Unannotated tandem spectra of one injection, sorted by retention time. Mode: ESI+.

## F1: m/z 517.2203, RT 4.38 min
142.9395 999
144.9350 74
147.1203 58
149.1176 51
160.9494 54
162.1127 80
180.8828 68
218.9270 70
252.1771 51
296.0718 51
303.1700 54
321.1883 51
385.0084 93
388.4718 60
448.0636 72
453.1949 72
458.1455 64
460.5533 51
485.3236 56
514.4033 167
515.3492 70
517.2192 262

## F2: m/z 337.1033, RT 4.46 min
102.9923 72
156.8671 72
159.0079 83
161.1105 64
166.0698 75
168.0282 69
179.1074 103
192.0249 92
198.9392 92
229.0851 72
258.9781 92
259.1154 80
288.1136 86
297.1539 103
302.0702 80
302.0959 80
309.1070 83
311.9832 100
327.1346 78
331.2129 72
332.2320 89
337.1059 999

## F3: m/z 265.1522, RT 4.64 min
95.0868 278
105.0722 340
131.0836 360
133.1004 309
149.1346 536
150.0097 340
156.0690 340
158.1101 278
162.0673 412
168.0196 659
175.1506 505
185.0954 330
213.1260 402
215.1141 391
228.1425 412
230.0440 371
236.1287 340
237.1568 391
245.1411 309
247.1592 330
254.1483 669
263.1487 999

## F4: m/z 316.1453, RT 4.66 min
120.0813 76
121.0913 110
124.0746 84
128.1349 66
149.0597 154
166.0829 63
178.0509 162
180.1030 999
181.1071 165
196.0636 110
204.0284 57
205.0368 60
214.0756 101
222.0447 170
240.0557 271
242.0703 122
255.1640 96
258.0663 126
301.1548 65
302.1598 57
303.1732 286
305.6702 54

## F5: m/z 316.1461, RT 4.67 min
124.0531 47
124.0759 191
138.0927 91
149.0618 120
160.0452 42
176.0468 44
178.0558 69
180.1013 999
181.1097 50
204.0357 126
221.9989 40
222.0415 77
222.9489 69
224.0610 59
240.0566 229
242.0712 63
258.0613 94
280.2433 50
292.1345 42
303.1732 191
305.1646 40
308.1612 58

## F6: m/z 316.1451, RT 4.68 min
124.0737 95
134.0977 175
135.1054 161
149.0586 336
165.0547 158
166.0826 86
175.0819 98
178.0511 98
180.1024 999
181.1019 98
196.0676 98
206.9993 80
222.0475 244
226.1101 86
226.9121 80
230.0568 83
240.0520 279
249.0645 92
257.1585 86
258.0671 141
274.0450 86
303.1706 416

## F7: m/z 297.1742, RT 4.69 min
88.0411 109
111.0458 106
120.0803 173
124.0761 308
125.0846 138
131.0736 235
133.1052 154
136.0775 96
148.0755 109
149.0926 129
154.0757 145
156.0774 103
164.0701 186
166.0896 999
167.0951 106
172.0845 103
180.1030 350
189.0340 103
235.1305 199
255.9695 116
272.0716 100
292.0614 103

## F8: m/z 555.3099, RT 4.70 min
121.1004 97
122.0266 97
135.1165 236
155.0114 97
243.0275 97
243.1488 125
244.0906 118
330.1990 97
333.4046 121
337.3998 97
342.1952 118
344.1411 111
434.9812 108
439.2859 108
460.5522 114
465.0680 111
466.1002 97
484.9100 104
493.2393 135
497.6071 101
553.2711 198
555.3116 999

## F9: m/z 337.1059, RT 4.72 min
97.1050 101
122.0030 58
124.0643 51
138.1780 58
180.1043 555
181.1152 85
183.0047 64
195.1157 74
215.1236 87
222.0461 152
225.0659 53
240.0531 223
259.0996 64
278.2631 62
296.1126 106
303.1700 325
315.1320 62
316.1489 124
317.6815 53
322.3930 62
330.9073 76
337.1060 999

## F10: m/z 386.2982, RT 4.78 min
81.0688 577
83.0874 843
95.0853 999
109.1013 921
123.1142 515
133.0722 609
165.1598 577
173.0951 421
212.1296 765
230.0479 421
230.8925 452
265.0891 437
267.9527 375
289.2428 406
300.9352 390
309.2013 500
313.1874 452
323.6536 421
337.9839 375
341.1855 624
343.2614 577
384.2120 406

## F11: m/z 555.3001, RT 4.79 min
101.0992 408
130.0897 368
148.0981 671
151.0180 368
199.9369 434
223.1016 381
224.1481 408
226.9813 421
231.1806 408
271.1595 355
333.2038 578
337.1422 854
393.3235 381
400.2595 486
421.4476 500
422.1041 368
490.3649 421
544.5770 368
548.7799 421
552.9418 434
553.2584 881
553.2909 999

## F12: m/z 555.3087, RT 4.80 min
85.0271 254
115.0223 68
119.0874 73
123.0472 76
144.1026 265
159.1168 87
187.1517 70
196.1812 92
239.2105 76
290.8932 73
291.0275 70
346.1430 95
378.4438 81
413.1857 79
417.9109 76
426.0511 76
471.5685 73
513.5682 76
516.1143 79
527.8111 89
553.2863 311
555.3141 999

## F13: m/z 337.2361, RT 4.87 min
135.1144 170
166.0897 176
171.0848 136
180.1038 459
227.1487 221
251.1100 159
255.0380 204
256.9208 159
296.1158 147
303.1721 193
305.1502 261
306.2654 147
306.6651 176
308.0440 255
309.0996 159
312.9138 165
315.1225 199
323.7142 187
325.2065 244
335.1846 142
335.2209 352
337.2335 999

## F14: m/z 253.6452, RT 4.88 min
151.0779 114
157.0745 82
157.1034 98
159.1143 98
161.1306 118
162.1372 91
181.0893 85
184.1165 82
187.1107 170
187.1494 95
196.0919 104
201.1151 160
206.1271 147
215.1220 297
224.1257 758
228.9311 91
233.1327 999
236.1346 124
236.2434 91
239.1819 85
242.1377 336
246.9853 111

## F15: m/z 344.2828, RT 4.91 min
85.0150 164
85.0310 404
100.0778 110
128.9842 99
147.9892 72
148.0839 82
189.1652 92
195.1083 92
206.0881 72
224.1258 116
229.1846 99
284.1932 89
285.2217 72
304.1130 113
305.2085 92
305.3193 113
307.1567 82
311.1621 96
313.1176 113
325.2600 157
342.2622 127
344.2850 999

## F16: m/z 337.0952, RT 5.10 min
121.0631 256
140.9858 218
165.0693 371
208.0470 371
210.0452 218
210.8750 205
217.9962 346
250.9789 435
259.8678 333
278.9210 307
287.0142 256
289.8495 320
296.2170 256
303.0910 346
319.2712 359
320.1676 256
329.1216 397
331.2119 640
335.2134 999
335.3102 231

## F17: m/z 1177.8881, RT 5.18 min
215.1809 22
275.2019 23
339.2703 37
357.2812 999
358.2842 259
359.2871 35
375.2909 108
376.2951 27
749.5707 22
785.5955 341
786.5983 177
787.6019 50

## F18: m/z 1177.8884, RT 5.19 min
189.1653 25
339.2723 37
357.2803 999
358.2840 252
359.2887 33
375.2914 136
376.2953 35
785.5964 356
786.5997 198
787.6021 61

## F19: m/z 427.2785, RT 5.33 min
85.0287 901
106.0757 330
107.0841 286
119.0888 560
130.0529 297
144.0970 286
161.1018 340
165.0902 681
196.9255 384
208.8921 297
216.1644 319
248.1613 319
255.2134 439
285.2217 494
285.2447 549
311.1214 461
366.1514 297
383.2040 330
394.8409 319
408.2198 308
415.1744 373
427.2744 999

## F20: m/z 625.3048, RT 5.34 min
147.0804 27
204.9731 28
212.9168 34
243.9380 34
245.9381 67
246.9240 26
287.9467 42
289.9457 24
331.9551 28
353.9574 24
373.9642 32
393.9723 61
413.9801 29
455.9916 25
475.9995 42
477.9933 54
540.0081 101
541.0180 28
558.0191 45
622.0297 999
623.0330 269
625.3068 28

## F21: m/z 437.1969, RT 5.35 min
85.0285 92
85.0666 85
90.9809 64
134.9945 64
176.9194 69
205.0969 69
228.1790 60
228.9814 69
231.2047 64
277.0091 78
299.2600 198
315.1439 71
321.2657 62
339.1492 58
383.3325 108
385.9005 69
387.0007 71
388.2138 71
391.0100 67
391.6669 74
433.9445 58
437.1998 999

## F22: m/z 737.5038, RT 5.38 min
144.0661 29
159.1164 25
177.0572 32
184.0763 46
252.0533 34
332.6643 36
354.2130 25
359.0918 32
373.9731 30
408.3371 42
411.2217 26
534.6553 39
548.6594 32
562.9669 34
563.2748 31
564.9312 34
614.0282 35
664.3640 32
679.6594 43
694.1573 37
734.5961 37
737.5033 999

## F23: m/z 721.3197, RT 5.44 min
165.0821 62
194.8850 57
268.0491 49
273.1475 67
278.1468 62
281.1758 64
282.2849 49
306.1151 49
409.1060 54
417.1902 92
425.4406 59
483.2165 49
520.6002 52
536.7360 54
659.0948 61
661.2080 67
661.2966 999
662.2024 89
662.3049 300
663.3027 185
719.3990 61
719.5281 52

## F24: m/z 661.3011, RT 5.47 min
105.0329 223
147.0816 225
157.1010 133
159.0753 166
161.0976 218
173.0948 230
187.1113 201
231.1186 118
245.1559 168
273.1440 159
301.1604 123
302.0038 128
387.1971 140
401.2098 189
419.2269 417
437.2390 123
479.2449 230
480.2478 151
539.2671 180
540.2568 137
643.3022 161
661.3040 999

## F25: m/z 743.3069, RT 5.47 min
161.0934 95
171.1145 115
209.1300 132
228.0453 87
253.2778 81
262.7585 101
277.1306 98
289.0522 115
357.1794 93
359.0427 79
381.1617 90
421.1938 123
441.1629 93
461.1718 95
500.8013 95
658.5450 101
660.1147 95
683.2862 999
684.2870 696
718.3250 107
739.5036 149
739.9160 84

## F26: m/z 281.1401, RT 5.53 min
82.0536 341
83.0842 244
86.0968 305
127.1080 219
133.0677 999
134.0692 280
156.1113 292
202.0634 426
203.1168 378
210.9721 414
223.1645 292
259.1617 256
264.2704 451
265.2829 317
281.1404 256

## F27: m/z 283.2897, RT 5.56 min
86.0551 535
95.0880 553
96.0780 517
99.0624 535
127.1144 392
150.1381 464
162.0460 731
162.9190 535
185.0468 464
185.1624 392
193.0362 410
241.0363 428
247.1084 303
252.2620 464
258.1269 589
259.1494 321
264.2642 410
265.2733 535
267.1985 535
268.2288 589
283.2859 999

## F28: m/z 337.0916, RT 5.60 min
74.9333 259
83.0879 285
95.0884 441
110.0627 324
142.0263 441
163.0456 221
172.9471 247
230.9689 298
232.1432 285
240.9717 234
256.1335 311
268.1826 454
270.9880 324
272.9892 247
277.0948 415
285.9829 311
290.9793 259
299.0992 247
317.1267 311
318.1819 389
335.0804 247
335.1988 999

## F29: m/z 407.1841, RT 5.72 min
81.0721 67
84.0801 64
89.0575 67
118.0503 73
150.9404 88
156.0742 79
169.0154 73
233.1190 58
250.1039 67
259.1276 61
286.8499 58
305.9502 70
339.2179 158
349.2505 88
357.8824 114
360.6612 102
362.1269 58
364.6591 70
371.1323 82
382.0419 67
386.0137 73
407.1861 999

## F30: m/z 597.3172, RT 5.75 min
104.1099 90
121.1006 113
165.1675 110
180.0963 100
235.1054 93
263.2434 126
283.0199 133
313.2530 110
317.0616 149
335.0742 196
337.2139 136
337.2766 999
338.2744 312
341.3074 349
429.2082 100
470.7153 106
555.6072 96
557.0410 96
559.4342 113
579.2970 100
586.6106 143
595.2869 435

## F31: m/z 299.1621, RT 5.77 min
79.0573 101
85.1022 149
87.0466 118
95.0848 104
96.0903 104
137.1154 104
145.1115 104
152.9850 94
162.9253 80
205.1319 87
246.1604 101
252.2718 66
254.2908 80
257.1451 80
258.2503 80
259.1620 66
270.2831 139
282.1679 111
282.2839 999
283.0980 80
283.2824 62
299.1620 270

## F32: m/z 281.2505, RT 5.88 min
83.0865 362
84.0884 399
95.0893 375
97.1043 500
104.1057 973
109.1023 474
112.9913 662
118.9229 624
139.1111 412
148.0386 937
149.0153 724
154.9434 886
180.9589 412
184.0742 999
216.9811 674
224.0692 437
228.9786 637
240.1044 399
255.0515 500
264.2364 425
271.1562 462
281.2474 399

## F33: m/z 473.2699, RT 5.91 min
87.0976 71
133.1056 85
194.9734 80
213.1485 76
228.9792 80
279.2251 76
308.9520 107
313.2817 182
314.2805 128
353.2433 71
353.2669 149
379.0277 76
425.0603 64
433.2357 999
434.2316 92
435.8036 71
438.2960 85
442.7555 64
443.2438 118
467.2163 85
470.3188 263
471.3130 114

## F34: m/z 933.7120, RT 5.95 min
243.0934 43
261.1030 62
319.1972 79
337.2073 458
338.2149 105
339.2213 21
343.2243 45
355.2181 999
356.2232 169
357.2248 24
373.2301 126
635.4581 983
636.4613 394
637.4680 82
639.4520 20

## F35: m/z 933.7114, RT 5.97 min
146.9814 20
225.0796 37
243.0923 58
261.1028 68
319.2040 51
320.1989 32
337.2075 531
338.2087 90
343.2268 92
355.2179 999
356.2251 203
357.2234 21
373.2259 86
476.2754 38
631.4191 30
635.4597 984
636.3934 65
636.4598 463
637.4697 110
639.4494 46

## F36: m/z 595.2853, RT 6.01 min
159.0043 76
160.1002 63
180.1029 59
265.0068 82
300.1422 69
301.1541 221
302.1592 93
303.1758 119
313.2716 106
314.2749 74
317.0729 59
329.9654 59
337.2143 59
337.2749 158
338.2809 67
357.0585 95
415.2181 72
416.2230 107
433.2433 78
464.1317 65
571.0647 59
595.2838 999

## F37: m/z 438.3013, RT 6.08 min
104.1051 66
121.0898 70
175.1055 53
184.0713 57
192.9593 53
240.0970 72
265.2494 57
266.2914 523
267.2850 101
272.2594 77
284.2892 208
292.2491 53
332.1904 70
340.2303 48
341.2917 50
347.6612 70
359.1336 81
364.2592 107
418.6688 72
421.2827 66
422.2729 57
438.3034 999

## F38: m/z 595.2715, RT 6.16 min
120.9647 264
167.1394 255
184.0784 313
256.2711 343
265.0089 676
283.0227 568
313.2731 999
325.1084 264
327.0242 304
337.2843 558
339.2343 294
340.2970 264
347.2631 313
392.1430 274
415.2172 980
433.2326 284
459.1982 304
459.8534 264
546.1760 323
563.4518 274
592.3384 558
593.2965 519

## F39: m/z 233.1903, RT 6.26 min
105.0335 36
125.0322 41
131.0009 86
132.0092 57
146.0815 77
149.0213 50
150.0931 41
158.1081 50
168.0264 51
171.0153 45
195.1818 39
203.1415 36
211.2103 57
217.1591 159
218.1644 33
231.1381 48
233.1929 999

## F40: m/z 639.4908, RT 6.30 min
321.2122 268
322.2098 33
339.2229 999
340.2255 173
357.2341 826
358.2386 156
375.2443 374
376.2513 56
639.4918 842

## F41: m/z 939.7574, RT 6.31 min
321.2125 105
322.2166 22
339.2230 440
340.2274 82
345.2401 132
357.2336 443
358.2361 88
375.2441 193
376.2468 45
639.4902 999
640.4939 420
641.4969 93

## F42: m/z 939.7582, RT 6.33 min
321.2132 67
339.2230 380
340.2255 70
345.2407 79
357.2337 427
358.2375 78
375.2450 198
376.2454 29
639.4908 999
640.4934 347
641.4957 81

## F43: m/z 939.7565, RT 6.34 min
321.2119 82
339.2228 386
340.2262 56
341.2299 27
345.2393 76
357.2342 417
358.2379 81
375.2444 225
376.2472 41
639.4901 999
640.4922 423
641.4911 90

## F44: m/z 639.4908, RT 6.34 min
125.0972 20
182.1098 27
259.1338 32
321.2126 109
322.2152 27
337.1051 39
339.2228 999
340.2265 164
341.2312 31
342.2351 21
357.2337 847
358.2383 193
359.2300 51
375.2435 311
376.2198 34
376.2485 119
636.3860 25
639.4871 613

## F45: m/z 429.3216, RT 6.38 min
85.0304 171
103.0481 71
133.1064 57
143.1179 67
165.1075 57
169.0998 67
193.0647 57
219.1629 81
224.0999 59
281.1718 105
335.1910 121
339.2171 62
340.2276 64
373.1783 71
375.2222 57
381.0129 62
386.2831 69
391.2217 71
407.7369 59
427.2129 185
427.3752 121
429.3210 999

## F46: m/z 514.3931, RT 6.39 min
83.0508 96
135.1203 141
145.1014 179
179.1067 96
191.1321 93
229.1986 137
256.1603 93
277.2021 151
285.2273 89
327.3026 110
339.2820 96
437.3519 100
447.1387 103
449.2727 124
455.3648 172
459.2533 168
472.1287 134
498.0212 100
511.3022 110
512.2946 100
512.3549 110
514.3936 999

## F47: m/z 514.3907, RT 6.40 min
83.0495 98
84.0791 73
104.1091 134
130.0317 92
134.0222 81
157.9946 84
163.0951 70
171.1137 70
193.1179 90
249.0119 70
309.8907 78
335.2051 70
341.2809 76
357.1979 73
393.2403 76
426.9457 84
438.3543 84
451.2357 73
456.3428 78
459.2422 193
476.3091 101
514.3956 999

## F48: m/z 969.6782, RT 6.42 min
86.0979 52
120.0808 64
163.0386 52
178.1380 59
181.0813 52
191.0551 52
373.0097 59
456.3503 61
502.3539 66
524.5308 61
545.3374 82
601.3546 64
629.2889 59
637.6949 73
643.5207 73
664.8203 61
820.9083 57
842.4587 59
850.8392 66
900.2380 95
964.1223 64
969.6725 999

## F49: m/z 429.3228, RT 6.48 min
85.0276 48
131.0515 38
132.9880 38
135.1145 57
145.1039 41
165.0994 57
198.9698 51
207.0452 51
216.9855 45
259.8495 50
302.9803 41
318.1664 62
343.2235 69
371.1908 127
372.1862 74
384.2238 39
390.0422 43
419.1194 41
424.8677 41
427.3286 75
427.3632 82
429.3207 999

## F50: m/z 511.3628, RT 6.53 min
104.1099 736
124.9991 589
166.0658 248
184.0735 813
188.9270 225
270.8988 318
277.1467 240
279.2310 225
337.2709 999
338.2629 325
339.2875 256
340.2951 271
341.3030 434
342.3271 225
384.4013 302
427.3312 256
451.2955 279
492.3530 341
494.2630 263
509.2713 333
509.5776 256
511.3656 828

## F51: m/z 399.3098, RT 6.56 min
85.0210 58
107.0414 47
115.9576 45
117.9983 36
154.9307 51
184.0758 118
217.1455 45
218.9539 36
223.1373 45
224.0001 92
243.1023 45
272.0392 36
275.1563 39
293.1283 88
299.1880 45
331.2240 36
337.1979 45
337.7832 73
367.0129 68
383.3184 43
397.4651 47
399.3136 999

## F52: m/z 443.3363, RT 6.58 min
97.0972 58
120.0828 80
132.1043 51
160.9257 51
161.1312 68
166.0845 45
173.0185 51
229.0448 53
257.2196 66
317.2041 103
340.9267 43
371.6818 43
372.7669 45
376.8977 43
401.2416 43
415.2054 43
415.2647 43
419.0117 90
435.8725 95
441.2105 43
441.3070 76
443.3347 999

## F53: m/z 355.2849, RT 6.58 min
114.0556 116
117.0696 89
125.0994 79
155.1823 101
160.1277 58
181.1904 73
237.1079 76
301.2495 64
331.2990 73
334.1960 52
338.3509 55
339.2837 61
343.2239 64
353.2747 110
355.2800 999

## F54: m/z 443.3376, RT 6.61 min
99.0413 35
116.9906 34
158.0981 35
160.9867 55
162.9463 42
169.0052 44
176.9917 27
185.1336 32
204.2303 45
263.1295 32
264.9084 42
267.0571 39
281.1781 30
283.7166 36
284.9026 27
302.0143 34
311.1670 47
319.0340 26
336.0322 27
339.9285 31
411.8587 31
443.3370 999

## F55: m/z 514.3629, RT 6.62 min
84.0441 47
105.1114 54
117.0924 131
123.0797 56
124.0852 64
147.1203 53
159.0832 63
185.0812 90
215.1279 54
217.2088 58
228.1849 53
291.2221 56
327.9162 49
337.2059 70
341.3115 51
381.2828 85
418.0632 49
433.2087 51
435.3300 76
453.3464 117
511.3720 58
512.3726 999

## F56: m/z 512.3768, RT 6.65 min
81.0309 19
83.0472 28
104.1071 29
124.9956 14
130.0820 14
161.1367 26
184.0748 126
186.1278 29
213.1630 17
229.2021 14
233.1745 27
243.1447 16
253.1947 14
311.2069 16
337.2576 14
377.2657 15
435.3280 43
453.3431 39
454.3477 33
455.3368 14
510.3563 89
512.3765 999

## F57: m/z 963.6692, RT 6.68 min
154.9475 43
164.0686 45
361.9730 37
381.2820 48
442.2776 53
451.2141 39
464.4975 45
482.3687 49
492.3098 37
493.3309 999
493.8419 45
494.3350 305
495.3363 71
504.3079 73
561.2702 54
608.1801 40
623.8883 73
744.9976 65
854.1049 42
900.5350 43
948.0307 51
963.6639 40

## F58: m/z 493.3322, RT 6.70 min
109.0985 53
124.9995 57
140.0729 59
141.0777 61
150.0492 57
184.0736 357
199.1359 49
233.0722 47
249.0664 47
259.1617 47
299.9962 51
305.0621 63
322.2282 51
335.2614 49
437.2112 81
438.0002 55
451.1954 106
455.2515 47
477.1550 55
478.3334 47
489.3608 51
493.3297 999

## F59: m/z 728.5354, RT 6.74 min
319.1950 28
337.2105 57
355.2206 21
374.2610 280
374.7636 111
375.2646 26
377.2695 999
378.2732 161
551.4006 103
551.9026 89
552.4038 33

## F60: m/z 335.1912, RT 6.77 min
81.0700 387
85.1061 403
93.0690 580
151.0995 467
159.0765 322
165.0487 564
166.9975 322
167.0246 451
190.0325 580
193.0459 354
209.0509 354
229.9257 387
244.0635 403
245.0573 354
263.9853 403
271.0910 419
279.0230 370
279.0932 709
317.1827 500
330.1298 387
333.1562 999
335.1940 338

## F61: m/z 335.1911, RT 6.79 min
83.0848 538
108.0738 749
156.0749 442
170.0029 577
188.0224 538
191.0297 480
200.9858 480
224.0549 999
241.0809 480
265.0043 442
267.1022 672
268.1259 442
271.0471 384
274.8738 845
275.0974 634
276.9800 442
282.0948 403
315.2329 403
317.1778 480
318.3816 480
333.1507 557
335.1941 596

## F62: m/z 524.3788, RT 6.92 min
85.1033 38
86.0984 57
88.0382 36
99.0791 42
104.1070 376
125.0011 90
125.0924 38
163.0175 47
173.0239 42
184.0746 999
185.0760 56
193.1744 38
221.0980 36
303.1863 36
341.3077 261
356.2624 38
421.2851 69
441.1872 40
454.5295 38
508.3130 38
522.4069 56
524.3749 797

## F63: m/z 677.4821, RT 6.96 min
89.0575 47
133.0789 39
229.1498 42
239.2349 55
261.1436 48
311.2616 47
317.0656 63
427.7688 50
428.2781 44
441.3017 37
481.2681 61
530.2792 37
536.5357 98
536.9605 35
537.4786 90
538.5279 55
545.1401 40
564.3044 39
629.9389 44
637.4200 50
666.2710 40
677.4831 999

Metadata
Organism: Homo sapiens
MS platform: impact
Study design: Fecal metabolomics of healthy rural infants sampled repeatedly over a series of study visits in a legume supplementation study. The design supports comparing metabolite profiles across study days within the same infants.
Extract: ethanol-water (9:1)
Material: feces
Clinical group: healthy
Method: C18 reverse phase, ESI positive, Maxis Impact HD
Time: day 24
Project: Malawi Legume Study
Accession: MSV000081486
